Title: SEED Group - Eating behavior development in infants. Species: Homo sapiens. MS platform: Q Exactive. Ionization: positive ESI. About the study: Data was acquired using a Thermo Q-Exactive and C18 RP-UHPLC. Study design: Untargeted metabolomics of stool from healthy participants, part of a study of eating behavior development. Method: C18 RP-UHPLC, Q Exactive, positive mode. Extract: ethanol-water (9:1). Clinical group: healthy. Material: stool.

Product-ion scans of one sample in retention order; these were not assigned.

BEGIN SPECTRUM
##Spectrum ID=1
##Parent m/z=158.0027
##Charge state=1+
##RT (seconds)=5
mz Abundance
125.0025 1.00
106.9919 0.49
97.0076 0.43
78.9971 0.09
128.9506 0.06
55.9348 0.04
146.9613 0.03
135.9453 0.03
158.0027 0.02
END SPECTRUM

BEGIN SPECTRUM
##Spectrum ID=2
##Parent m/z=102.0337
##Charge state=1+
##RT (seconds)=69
mz Abundance
56.9652 1.00
79.0179 0.64
88.0231 0.24
84.9597 0.13
70.0128 0.11
60.0448 0.04
55.0547 0.02
60.9580 0.02
85.0284 0.02
END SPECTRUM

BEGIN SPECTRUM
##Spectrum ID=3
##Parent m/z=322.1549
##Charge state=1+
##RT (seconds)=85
mz Abundance
303.1405 1.00
304.1440 0.30
322.1558 0.11
277.0946 0.03
233.0692 0.03
239.0233 0.03
305.1460 0.03
207.0543 0.02
120.0809 0.02
299.0909 0.02
END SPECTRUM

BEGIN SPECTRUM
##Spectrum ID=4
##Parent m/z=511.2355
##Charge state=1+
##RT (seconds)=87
mz Abundance
511.2360 1.00
349.1827 0.38
484.0235 0.03
481.9538 0.01
294.3550 0.01
96.9666 0.01
210.2368 0.01
152.0632 0.01
70.0656 0.01
96.9137 0.01
END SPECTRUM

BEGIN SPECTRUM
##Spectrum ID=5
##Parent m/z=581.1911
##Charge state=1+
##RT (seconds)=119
mz Abundance
315.1477 1.00
176.0488 0.66
98.0838 0.18
124.0754 0.17
270.0895 0.16
130.0557 0.15
144.0767 0.11
70.0654 0.10
224.0978 0.10
125.0055 0.09
END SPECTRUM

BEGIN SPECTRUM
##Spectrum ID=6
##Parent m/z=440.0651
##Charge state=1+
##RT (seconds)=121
mz Abundance
255.0174 1.00
315.1482 0.67
273.0276 0.66
176.0488 0.56
237.0068 0.41
349.1829 0.38
124.0756 0.17
316.1516 0.16
163.0389 0.14
98.0839 0.14
END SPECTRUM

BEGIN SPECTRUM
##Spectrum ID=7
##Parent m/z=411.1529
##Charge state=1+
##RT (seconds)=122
mz Abundance
365.1483 1.00
233.0696 0.22
277.0952 0.18
321.1216 0.16
207.0539 0.14
251.0798 0.11
189.0433 0.07
366.1519 0.06
163.0276 0.06
259.0849 0.04
END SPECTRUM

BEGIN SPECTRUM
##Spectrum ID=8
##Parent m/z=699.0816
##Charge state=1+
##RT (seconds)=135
mz Abundance
301.0722 1.00
421.0008 0.20
302.0751 0.14
303.0686 0.06
146.0689 0.04
221.0186 0.04
240.9814 0.03
238.9852 0.03
419.0023 0.03
END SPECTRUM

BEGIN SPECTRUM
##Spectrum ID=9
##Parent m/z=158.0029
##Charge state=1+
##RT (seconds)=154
mz Abundance
125.0024 1.00
97.0075 0.41
106.9919 0.40
78.9971 0.07
56.9652 0.07
112.1119 0.06
112.0756 0.05
128.9506 0.04
55.9348 0.04
84.0808 0.04
END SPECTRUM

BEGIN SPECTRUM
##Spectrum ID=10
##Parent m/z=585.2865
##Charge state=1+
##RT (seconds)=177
mz Abundance
585.2891 1.00
293.1425 0.02
526.2919 0.02
233.0693 0.02
485.3026 0.02
70.0655 0.02
207.0536 0.01
229.1545 0.01
277.0952 0.01
89.0596 0.01
END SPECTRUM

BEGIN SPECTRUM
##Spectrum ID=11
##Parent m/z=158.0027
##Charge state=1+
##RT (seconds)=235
mz Abundance
125.0024 1.00
106.9919 0.43
97.0075 0.43
78.9971 0.07
END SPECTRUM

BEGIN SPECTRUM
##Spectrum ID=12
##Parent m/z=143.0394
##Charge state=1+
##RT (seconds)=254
mz Abundance
79.0180 1.00
120.0235 0.64
88.0231 0.41
84.9597 0.32
70.0128 0.16
97.0075 0.15
56.9652 0.09
102.9702 0.07
102.0129 0.05
138.0340 0.04
END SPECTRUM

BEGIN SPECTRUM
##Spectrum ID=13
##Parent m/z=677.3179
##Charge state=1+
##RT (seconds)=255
mz Abundance
192.1017 1.00
166.0862 0.22
264.0862 0.20
301.1538 0.14
220.0968 0.11
343.1652 0.10
299.1380 0.09
317.1857 0.09
218.0811 0.08
89.0597 0.07
END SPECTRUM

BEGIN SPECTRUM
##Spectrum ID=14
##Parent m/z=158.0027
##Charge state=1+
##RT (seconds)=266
mz Abundance
125.0024 1.00
106.9918 0.52
97.0075 0.44
78.9971 0.12
158.0027 0.02
END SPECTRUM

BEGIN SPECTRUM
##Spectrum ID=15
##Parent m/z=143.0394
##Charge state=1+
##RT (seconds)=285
mz Abundance
79.0180 1.00
88.0231 0.41
120.0235 0.37
84.9597 0.20
70.0128 0.17
97.0075 0.08
56.9652 0.08
102.9701 0.04
138.0340 0.03
102.0129 0.03
END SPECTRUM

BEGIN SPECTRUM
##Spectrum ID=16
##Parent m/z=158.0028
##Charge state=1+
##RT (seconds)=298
mz Abundance
125.0024 1.00
106.9919 0.44
97.0076 0.43
78.9971 0.08
END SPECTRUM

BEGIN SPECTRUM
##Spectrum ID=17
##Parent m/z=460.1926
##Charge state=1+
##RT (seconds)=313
mz Abundance
391.1460 1.00
373.1352 0.19
414.1618 0.16
409.1564 0.10
392.1490 0.08
396.1512 0.05
337.1112 0.03
355.1237 0.02
END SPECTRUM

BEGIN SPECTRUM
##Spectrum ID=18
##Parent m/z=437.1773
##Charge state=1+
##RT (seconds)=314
mz Abundance
391.1461 1.00
414.1632 0.16
373.1352 0.16
409.1572 0.11
392.1495 0.07
432.1741 0.06
396.1512 0.04
337.1110 0.03
204.1749 0.03
69.0337 0.02
END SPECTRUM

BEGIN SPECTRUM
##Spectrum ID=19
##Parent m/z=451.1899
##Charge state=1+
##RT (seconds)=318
mz Abundance
405.1539 1.00
387.1444 0.22
428.1705 0.18
410.1577 0.16
406.1571 0.06
175.1481 0.05
423.1669 0.05
81.0700 0.04
95.0856 0.04
377.1571 0.03
END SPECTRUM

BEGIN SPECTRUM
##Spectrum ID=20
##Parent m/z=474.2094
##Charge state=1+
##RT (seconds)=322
mz Abundance
405.1617 1.00
387.1511 0.37
428.1775 0.14
423.1722 0.08
173.1324 0.08
406.1649 0.07
410.1668 0.06
369.1395 0.05
351.1273 0.05
131.0835 0.04
END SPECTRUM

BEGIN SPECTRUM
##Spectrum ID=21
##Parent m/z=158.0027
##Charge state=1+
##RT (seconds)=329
mz Abundance
125.0025 1.00
106.9919 0.42
97.0076 0.42
78.9971 0.08
112.1119 0.02
148.0183 0.02
END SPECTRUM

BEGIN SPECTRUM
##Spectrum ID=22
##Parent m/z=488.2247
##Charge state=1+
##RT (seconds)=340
mz Abundance
419.1774 1.00
401.1669 0.46
442.1932 0.12
437.1879 0.09
420.1804 0.07
383.1554 0.06
365.1430 0.06
424.1825 0.05
402.1698 0.04
231.1743 0.02
END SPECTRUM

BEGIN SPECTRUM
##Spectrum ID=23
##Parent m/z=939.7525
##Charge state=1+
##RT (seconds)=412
mz Abundance
339.2207 1.00
357.2313 0.80
321.2095 0.35
639.4874 0.30
375.2416 0.07
340.2235 0.06
358.2344 0.05
640.4899 0.05
89.0596 0.03
87.0440 0.03
END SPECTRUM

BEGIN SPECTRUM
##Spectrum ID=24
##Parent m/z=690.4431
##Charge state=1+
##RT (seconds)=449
mz Abundance
690.4483 1.00
95.0855 0.40
89.0597 0.37
313.2882 0.36
81.0700 0.35
121.1011 0.31
135.1167 0.28
109.1012 0.26
107.0855 0.22
93.0698 0.22
END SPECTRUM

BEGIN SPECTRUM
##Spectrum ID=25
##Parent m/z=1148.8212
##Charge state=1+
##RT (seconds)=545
mz Abundance
227.2006 1.00
199.1691 0.27
255.2313 0.25
89.0596 0.05
95.0855 0.04
81.0697 0.04
57.0703 0.02
71.0856 0.02
87.0439 0.02
67.0544 0.02
END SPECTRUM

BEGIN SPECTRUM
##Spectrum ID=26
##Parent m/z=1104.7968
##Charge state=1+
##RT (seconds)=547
mz Abundance
227.2006 1.00
199.1692 0.26
255.2316 0.25
228.2040 0.04
89.0598 0.04
95.0854 0.04
57.0704 0.03
81.0699 0.03
133.0857 0.02
END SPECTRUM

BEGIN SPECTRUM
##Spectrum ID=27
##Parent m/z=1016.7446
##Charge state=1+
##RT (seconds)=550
mz Abundance
227.2005 1.00
199.1690 0.13
255.2315 0.12
228.2037 0.05
89.0596 0.02
57.0702 0.02
95.0854 0.02
END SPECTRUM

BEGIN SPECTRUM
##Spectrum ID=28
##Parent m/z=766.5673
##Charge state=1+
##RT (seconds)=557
mz Abundance
227.2006 1.00
199.1691 0.13
285.2053 0.11
255.2314 0.09
171.1379 0.07
283.2626 0.06
228.2048 0.06
59.0496 0.04
END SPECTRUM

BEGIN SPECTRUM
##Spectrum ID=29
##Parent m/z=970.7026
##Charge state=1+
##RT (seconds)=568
mz Abundance
227.2006 1.00
255.2315 0.42
199.1328 0.19
215.1278 0.08
87.0441 0.08
199.1692 0.05
228.2043 0.04
57.0704 0.04
67.0544 0.04
109.1014 0.04
END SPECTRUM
